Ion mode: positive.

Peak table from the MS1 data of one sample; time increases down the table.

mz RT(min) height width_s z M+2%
108.961 9.95 1.9e1 22 - -
159.964 9.95 1.6e1 10 - -
153.958 9.95 1.5e1 12 - -
131.973 9.95 7.1e0 18 - -
391.286 9.96 1.4e1 6 - -
223.063 9.96 1.1e1 8 - -
361.793 9.96 4.3e0 7 - -
189.928 9.98 2.1e1 40 - -
124.960 9.98 1.9e1 57 - -
272.884 9.98 1.0e1 10 - -
155.002 10.00 1.7e1 11 - -
256.904 10.00 1.2e1 5 - -
308.893 10.00 9.1e0 8 - -
145.929 10.02 2.4e1 15 - -
297.080 10.02 1.9e1 9 - -
250.864 10.03 1.4e1 8 - -
161.967 10.03 9.9e0 7 - -
165.983 10.05 1.0e1 16 - -
149.990 10.07 5.1e0 10 - -
128.951 10.08 2.5e1 19 - -
185.924 10.08 2.3e1 16 - -
155.006 10.08 1.7e1 6 - -
119.956 10.08 1.7e1 11 - -
149.025 10.08 1.2e1 13 - -
100.930 10.08 6.5e0 8 - -
267.898 10.10 1.5e1 6 - -
128.032 10.10 7.5e0 22 - -
100.119 10.10 4.8e0 7 - -
246.880 10.12 7.0e0 13 - -
118.961 10.13 1.0e1 11 - -
106.909 10.13 1.0e1 8 - -
185.920 10.15 2.2e1 9 - -
156.985 10.17 2.5e1 7 - -
116.967 10.17 1.7e1 6 - -
201.009 10.17 1.0e1 10 - -
142.960 10.19 2.0e1 7 - -
159.970 10.19 1.8e1 8 - -
119.961 10.19 1.8e1 6 - -
189.924 10.19 1.2e1 7 - -
244.892 10.19 1.2e1 8 - -
